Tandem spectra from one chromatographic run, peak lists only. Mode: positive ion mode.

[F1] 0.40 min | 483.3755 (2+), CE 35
101.2509   15%
107.9340   13%
108.5290   16%
113.3007   14%
124.8486   17%
127.5571   15%
133.0851   100%
148.8524   20%
151.1991   19%
158.8716   20%
169.9663   19%
173.4560   57%
173.4651   93%
174.2041   19%
177.1114   49%
177.5952   19%
251.9528   25%
283.1738   27%
340.2075   32%
356.3625   24%
419.6812   29%
420.9311   24%
540.7838   24%
566.7299   25%
608.2574   23%
683.8129   26%
738.7124   22%
762.7819   23%

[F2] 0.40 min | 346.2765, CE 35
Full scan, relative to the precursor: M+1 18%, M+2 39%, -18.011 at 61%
75.0256   88%
93.0361   100%
117.0723   53%
304.2292   76%

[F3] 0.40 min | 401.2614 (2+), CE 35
89.0592   100%
93.7906   26%
103.9347   25%
106.7514   32%
109.5162   25%
110.2640   24%
111.2708   26%
125.5691   28%
127.0353   32%
133.0852   68%
147.3444   64%
147.3523   77%
147.3633   67%
147.3728   57%
147.3811   47%
147.4871   37%
173.4608   98%
185.2571   37%
209.7728   51%
211.7596   47%
344.3858   52%
357.5945   39%
372.8776   58%
431.1302   43%
664.9398   44%
698.6620   44%
718.9070   49%
745.0448   49%

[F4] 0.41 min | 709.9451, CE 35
87.0442   22%
89.0598   100%
126.1591   17%
133.0863   70%
199.1313   17%
221.1390   33%
238.1084   17%
316.3911   19%
396.2111   20%
454.9811   19%
466.8398   21%
608.3994   23%
635.6859   16%
664.4643   21%

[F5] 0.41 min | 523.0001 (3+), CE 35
133.0851   100%
141.7885   14%
156.6438   17%
156.7489   16%
159.1000   14%
163.8039   16%
173.4551   23%
173.4628   66%
177.1112   53%
187.3050   22%
221.1365   37%
285.1206   17%
353.2161   25%
424.9123   20%
752.2808   21%
836.4756   24%
949.9128   24%
1020.6813   21%
1143.8129   27%
1290.4042   24%
1545.3340   24%

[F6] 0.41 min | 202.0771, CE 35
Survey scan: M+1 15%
55.9125   3%
58.1124   3%
58.8314   3%
64.5119   3%
80.5545   4%
110.6485   3%
110.7517   4%
124.2475   3%
130.7264   4%
149.6145   3%
151.8123   4%
164.3624   3%
173.4577   10%
173.4660   4%
185.5641   4%
202.0772   100%

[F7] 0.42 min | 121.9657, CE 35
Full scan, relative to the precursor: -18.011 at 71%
54.4088   81%
58.0965   88%
71.6567   82%
83.8154   92%
86.6705   80%
95.6255   94%
97.5662   100%
98.0624   80%
108.4380   93%

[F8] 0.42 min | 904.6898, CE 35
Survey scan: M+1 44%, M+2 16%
93.9860   28%
108.1053   42%
120.0535   39%
120.8323   45%
120.9477   48%
133.0854   70%
200.0748   61%
249.8660   54%
250.0956   64%
487.6812   59%
499.9394   63%
502.1667   57%
559.6100   58%
618.4085   61%
813.2253   74%
888.6556   100%

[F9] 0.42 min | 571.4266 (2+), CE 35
107.0126   7%
109.3202   6%
111.9113   6%
113.3065   7%
118.8896   7%
133.0851   73%
135.6866   8%
146.6924   8%
164.8213   8%
167.3459   7%
173.4586   100%
173.4679   22%
177.1113   33%
195.1223   12%
199.6257   11%
203.4167   10%
219.5909   9%
223.8152   9%
243.6537   8%
274.9818   10%
439.6747   11%
536.6031   10%
563.4153   12%
694.2138   10%
949.7188   11%
1044.0775   10%

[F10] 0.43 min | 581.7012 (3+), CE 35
159.8379   10%
168.4516   10%
173.4570   100%
173.4665   45%
177.1115   16%
182.7166   11%
203.3965   12%
211.8073   10%
217.0865   11%
221.1375   22%
249.0728   13%
378.0840   13%
381.7570   14%
400.9910   13%
455.7626   13%
469.9185   12%
517.8893   13%
601.3837   13%
946.4330   14%

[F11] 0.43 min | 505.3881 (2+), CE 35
102.0667   12%
121.6909   11%
133.0851   100%
137.6867   12%
139.6710   13%
142.9423   12%
144.3849   11%
149.2020   14%
155.0984   17%
160.8703   13%
172.3818   14%
173.4570   25%
173.4654   26%
177.1114   57%
177.9564   14%
199.1252   18%
221.1371   28%
222.3501   15%
354.0301   18%
362.2217   48%
368.4364   21%
385.3683   16%
404.2688   15%
408.7339   17%
419.5142   18%
433.3107   15%
701.1285   18%
928.0844   16%

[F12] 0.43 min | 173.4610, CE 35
51.8400   27%
55.8847   29%
56.3867   32%
56.8501   29%
59.9739   29%
65.6155   29%
66.0266   32%
173.4633   100%

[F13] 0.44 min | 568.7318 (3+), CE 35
148.9843   15%
154.3265   14%
168.6950   16%
173.4555   73%
173.4653   100%
177.1111   24%
201.1026   18%
215.3034   15%
236.1878   23%
240.3355   18%
242.7291   13%
243.2939   16%
244.3450   14%
254.0074   17%
263.6486   17%
364.1834   20%
380.1441   20%
417.2038   16%
433.7020   17%
551.4481   41%
690.1937   21%
1120.9954   19%

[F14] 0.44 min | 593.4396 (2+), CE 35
110.1893   23%
117.0904   37%
123.6038   27%
128.5029   25%
128.6799   25%
133.0855   91%
147.3443   49%
147.3520   73%
147.3616   80%
147.3716   56%
147.3814   43%
154.3268   37%
157.2840   32%
171.3708   34%
173.4607   100%
177.1111   52%
366.6072   42%
436.1578   39%
497.7112   40%
516.3697   45%
585.9297   47%
603.2621   46%
688.7963   48%
701.3090   42%
713.3240   43%
1145.0693   45%

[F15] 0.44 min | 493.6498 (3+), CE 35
126.6064   8%
130.9997   7%
132.9282   7%
133.0851   34%
134.8202   7%
140.9696   11%
153.2505   7%
173.4592   100%
177.1110   29%
186.4868   9%
194.4768   9%
198.6930   9%
208.9107   9%
223.2341   10%
247.7202   11%
257.9916   10%
259.4737   11%
312.3336   10%
318.7919   16%
327.7508   10%
441.7545   10%
471.7967   14%
542.1785   10%
600.1107   13%
613.3296   10%
1023.1316   12%
1344.1007   10%

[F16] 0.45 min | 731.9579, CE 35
87.0440   27%
89.0598   100%
106.9002   12%
133.0863   72%
136.8788   13%
177.1126   36%
181.0655   15%
221.1387   29%
255.8341   14%
723.9617   15%

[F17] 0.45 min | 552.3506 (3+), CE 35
137.2327   16%
147.1915   19%
149.0783   16%
153.9755   16%
154.1948   17%
173.4559   66%
173.4655   65%
177.1113   57%
212.4303   20%
268.9507   20%
272.0767   19%
336.3596   19%
346.0815   20%
494.2321   20%
510.8130   19%
535.4553   100%
854.2205   26%

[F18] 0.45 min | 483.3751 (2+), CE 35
99.8248   9%
125.5044   12%
133.0853   63%
137.8436   15%
154.2193   16%
173.4613   100%
177.1114   23%
206.7535   16%
252.3011   18%
267.6089   16%
283.1747   28%
284.1776   18%
395.8046   17%
466.9250   17%
589.0454   18%

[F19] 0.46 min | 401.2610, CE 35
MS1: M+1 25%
89.0593   100%
133.0853   43%
141.1516   47%
150.9746   45%
176.9493   39%
196.9655   40%
214.1970   38%
385.9414   46%
387.6512   46%

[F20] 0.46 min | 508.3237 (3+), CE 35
129.8620   8%
133.0852   42%
160.7303   8%
173.4573   100%
173.4667   37%
177.1114   19%
188.7979   8%
221.1377   12%
231.3032   9%
239.1460   9%
258.9701   10%
304.3624   11%
348.6512   12%
443.3396   10%
449.1334   10%
491.4302   24%
492.4326   18%
639.0832   12%
1067.6694   11%
1329.8560   12%

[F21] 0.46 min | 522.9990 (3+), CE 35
133.0853   28%
135.6201   6%
137.6326   7%
148.0606   6%
165.6665   7%
173.4600   100%
177.1112   25%
188.7617   7%
229.6188   8%
230.7150   8%
371.0963   9%
373.5406   8%
393.4731   10%
717.5167   10%
1336.7031   10%
1390.4313   11%

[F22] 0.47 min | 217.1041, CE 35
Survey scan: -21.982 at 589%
55.0540   36%
115.1387   32%
129.0538   39%
217.1037   100%

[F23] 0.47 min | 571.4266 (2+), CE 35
117.0906   10%
118.0271   9%
124.3357   9%
133.0853   100%
134.0889   14%
168.4557   12%
173.4574   99%
173.4667   39%
173.6942   11%
177.1114   50%
183.6478   12%
193.0979   12%
199.6254   15%
209.7321   15%
221.1370   24%
244.8603   11%
250.1379   11%
254.6754   13%
283.1747   15%
297.3178   15%
369.1283   14%
389.0933   12%
428.7608   14%
515.8591   16%
591.5933   17%
770.5441   17%
854.2592   15%
860.0628   16%

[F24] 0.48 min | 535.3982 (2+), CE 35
120.5103   21%
133.0853   100%
144.4908   24%
147.3367   28%
147.3441   41%
147.3536   45%
147.3620   37%
147.3712   34%
147.3803   27%
148.6654   22%
158.4100   21%
171.2686   26%
172.7787   23%
173.4569   48%
173.4648   34%
177.1115   43%
177.5331   21%
194.5412   25%
221.6392   31%
241.9522   29%
248.9935   27%
270.8963   26%
304.6033   30%
331.7278   27%
344.0129   31%
406.8969   28%
964.0584   34%
1057.7670   29%

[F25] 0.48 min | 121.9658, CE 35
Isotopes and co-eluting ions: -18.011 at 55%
64.0207   64%
80.0490   100%
93.0570   70%
94.0646   97%
105.8874   66%

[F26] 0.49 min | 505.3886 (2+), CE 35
103.2735   16%
104.8832   16%
116.7254   18%
124.8841   22%
132.9479   21%
133.0852   100%
144.0969   22%
145.0213   19%
158.0950   25%
159.2216   19%
164.0487   23%
173.4603   73%
177.1114   30%
196.1440   24%
221.1371   43%
222.6594   23%
289.8116   25%
390.2001   27%
437.2349   29%
458.4962   36%
845.4378   28%

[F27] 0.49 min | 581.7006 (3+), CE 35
153.3054   7%
163.8105   8%
173.4553   55%
173.4648   100%
177.1112   26%
210.7918   8%
221.1380   12%
221.8645   11%
225.5221   9%
229.6500   12%
236.1402   10%
309.1549   10%
317.9055   12%
849.8638   10%
919.8766   12%
1234.0408   11%
1278.9489   12%

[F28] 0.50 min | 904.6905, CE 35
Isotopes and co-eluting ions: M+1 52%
107.9985   24%
133.0852   100%
136.0928   26%
144.9472   28%
146.8251   33%
751.9266   42%
814.9452   50%

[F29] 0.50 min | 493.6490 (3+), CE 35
127.2956   9%
133.0852   42%
142.2186   12%
173.4547   25%
173.4638   100%
177.1111   27%
180.6082   14%
194.2726   14%
199.1238   13%
214.0676   13%
221.1375   19%
229.6505   13%
240.1390   16%
254.2325   15%
272.7255   14%
283.1734   15%
318.6270   15%
340.8134   13%
341.3621   13%
344.4591   15%
416.6281   15%
478.0895   14%
604.5532   15%
716.0717   18%
1263.7103   18%

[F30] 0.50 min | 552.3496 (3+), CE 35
139.6628   13%
162.6353   13%
173.4567   99%
173.4663   58%
176.6888   16%
177.1113   41%
181.4569   15%
213.2264   16%
215.1490   14%
221.1371   22%
291.2054   16%
296.4276   16%
321.5350   15%
405.1169   16%
470.6913   17%
477.3648   18%
482.9651   18%
535.4556   100%
542.1763   21%
939.6207   18%
1130.6006   20%

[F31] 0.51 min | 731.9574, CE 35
87.0442   42%
89.0599   100%
133.0862   99%
133.1547   17%
134.0892   20%
142.8749   19%
177.1123   32%
183.9977   18%
317.8321   23%

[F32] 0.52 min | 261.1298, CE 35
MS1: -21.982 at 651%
104.1296   15%
224.0623   15%
233.9012   16%
234.9015   24%
261.1298   100%

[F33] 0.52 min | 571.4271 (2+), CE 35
117.0906   15%
133.0852   100%
134.0883   15%
136.0545   8%
143.4483   11%
150.5962   10%
153.9690   8%
173.4559   64%
173.4656   65%
177.1116   36%
213.7026   11%
219.2645   11%
221.1370   24%
269.7036   12%
289.2015   11%
293.2344   12%
322.2571   11%
391.5725   12%
449.8647   12%
500.9501   11%
617.9246   15%
652.4097   12%
679.8986   14%
726.3582   12%
730.8539   11%
735.8738   13%
738.0579   12%
781.4620   13%

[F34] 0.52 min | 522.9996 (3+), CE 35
133.0851   100%
141.3059   16%
142.9797   15%
147.2507   14%
173.4609   82%
177.1113   77%
191.8710   20%
221.1372   53%
225.3865   21%
240.7045   21%
268.0482   22%
283.6219   21%
314.2472   21%
367.5678   20%
374.8801   21%
407.5323   19%
413.7592   20%
550.5845   19%
674.5496   22%
789.2601   20%
918.7166   23%

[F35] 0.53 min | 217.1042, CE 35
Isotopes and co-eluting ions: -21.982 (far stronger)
150.0173   28%
178.1399   27%
197.0975   27%
200.9355   26%
217.1043   100%

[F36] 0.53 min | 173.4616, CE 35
51.1568   16%
58.4759   14%
64.7457   13%
70.9791   14%
79.5974   13%
82.1453   13%
86.7615   14%
105.7815   15%
109.6875   17%
140.3015   16%
173.4643   100%

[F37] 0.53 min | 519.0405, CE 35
71.0851   44%
89.0591   100%
134.0884   38%
149.0374   34%
231.8372   33%
379.2639   33%
463.9066   45%
480.1617   36%

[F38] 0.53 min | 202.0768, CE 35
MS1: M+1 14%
121.8803   3%
122.1554   3%
202.0769   100%

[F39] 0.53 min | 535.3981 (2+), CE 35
104.1046   14%
109.0221   15%
133.0851   100%
136.0054   22%
151.0872   18%
170.2392   21%
171.1203   20%
173.4641   41%
177.1111   46%
205.7909   24%
221.1365   31%
313.3080   27%
455.9716   31%
473.5276   29%
489.8033   28%
500.5521   24%
525.4154   27%
567.0836   25%
646.5450   26%
652.4691   26%
719.1294   26%

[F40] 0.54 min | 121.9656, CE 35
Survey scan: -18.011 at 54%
52.2751   100%
58.9361   80%
60.5237   95%
64.8080   74%
67.1037   88%

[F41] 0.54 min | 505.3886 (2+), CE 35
99.5930   7%
101.6969   8%
104.4864   9%
121.9252   11%
128.4611   12%
133.0852   100%
135.3462   12%
155.6797   12%
173.4565   85%
173.4657   73%
177.1111   55%
180.5917   12%
211.5412   13%
220.0302   13%
221.1371   47%
289.5446   15%
345.9375   15%
362.2221   32%
437.1362   15%
503.3036   15%
547.3290   31%
590.6755   16%

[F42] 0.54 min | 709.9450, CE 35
87.0441   25%
89.0598   100%
133.0863   53%
226.7811   14%
411.1413   11%
496.2718   16%
608.3912   14%
664.4614   21%

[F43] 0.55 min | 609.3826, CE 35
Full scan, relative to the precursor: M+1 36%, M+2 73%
89.0592   100%
96.0467   47%
105.0694   94%
133.0853   84%
162.9664   43%
318.7122   48%
365.0457   47%
592.3562   50%

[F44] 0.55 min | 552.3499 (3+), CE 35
143.7511   8%
143.8933   7%
155.9675   8%
173.4614   100%
173.6043   8%
177.1113   20%
185.2177   10%
199.1238   10%
302.7831   10%
305.4391   9%
535.4550   52%
637.7817   10%
725.8419   13%
758.1500   12%
816.8785   12%
1208.0221   11%

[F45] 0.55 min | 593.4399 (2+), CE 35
131.3191   9%
131.5979   10%
131.6182   9%
133.0852   35%
133.6519   10%
134.0738   10%
144.6528   11%
147.8957   12%
153.2703   12%
173.4582   100%
187.3648   12%
200.1671   12%
244.4452   12%
414.3790   15%
885.7446   18%
1127.0654   15%

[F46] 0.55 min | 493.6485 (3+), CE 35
132.1826   8%
133.0850   28%
147.5672   8%
155.0979   9%
155.7066   9%
157.9207   8%
173.4599   100%
175.3055   8%
177.1115   26%
182.8027   9%
199.1242   17%
241.9820   9%
284.1567   9%
299.9692   9%
302.1674   9%
385.7094   9%
405.0953   10%
455.0877   9%
528.5395   12%
547.0979   10%
591.7253   12%
592.4984   11%
644.7886   11%
768.4836   12%
793.7716   14%
999.9750   10%
1232.5267   10%
1330.3202   10%

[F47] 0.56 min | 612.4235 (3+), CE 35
147.3462   67%
147.3552   94%
147.3633   98%
147.3712   50%
147.3800   63%
147.3965   39%
157.1465   40%
173.4580   79%
177.1113   62%
228.6676   44%
231.1992   46%
231.2983   50%
249.4635   41%
321.5072   57%
339.9522   60%
340.1320   46%
360.2040   48%
471.2189   45%
595.4749   100%
738.6617   56%
786.5046   66%
849.3092   61%
886.5159   62%
1131.0981   64%
1267.4690   53%
1518.5918   68%

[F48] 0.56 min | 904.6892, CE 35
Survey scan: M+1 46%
97.9582   35%
104.8625   33%
119.1596   37%
133.0855   100%
275.7291   54%
393.6775   58%
481.2432   65%
659.4261   66%

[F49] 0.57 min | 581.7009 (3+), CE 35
147.3302   42%
147.3376   68%
147.3556   100%
147.3643   88%
147.3723   67%
147.8051   39%
158.8592   43%
168.4787   41%
173.4621   98%
177.1112   61%
240.3975   46%
273.0648   50%
274.9011   47%
290.2816   48%
313.1205   45%
325.1111   45%
574.6386   50%
771.9623   62%
775.2245   49%
898.5590   53%
906.1409   48%
980.1433   52%
1282.9272   83%
1634.6826   59%

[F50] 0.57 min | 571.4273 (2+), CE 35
109.6822   9%
113.6843   8%
116.5003   9%
117.0904   18%
133.0851   99%
134.0888   13%
160.3753   12%
166.5480   12%
173.4605   100%
177.1115   42%
202.5661   13%
208.4002   12%
219.9045   14%
221.1372   18%
235.9186   13%
242.5772   13%
266.1693   13%
290.1370   14%
297.3997   13%
336.5677   12%
342.1264   13%
343.5242   13%
384.2153   17%
636.3871   16%
869.2542   17%
949.7228   33%
1092.7866   16%

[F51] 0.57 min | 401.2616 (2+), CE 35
89.0592   26%
90.1855   7%
99.1739   8%
106.6609   9%
114.6075   9%
114.8475   11%
118.5674   10%
118.8021   10%
123.7248   10%
126.1209   10%
126.8417   11%
133.0854   27%
133.2941   11%
136.6674   12%
140.7277   12%
173.4588   100%
204.7335   13%
231.7954   14%
262.3432   13%
344.7838   17%
418.8122   19%
442.4494   15%
482.0727   15%
509.2710   15%

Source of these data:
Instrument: Obitrap ID-X Tribrid
Run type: pooled QC
Method: HILIC, positive ESI, metabolomics
Sample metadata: material: Bone
Title: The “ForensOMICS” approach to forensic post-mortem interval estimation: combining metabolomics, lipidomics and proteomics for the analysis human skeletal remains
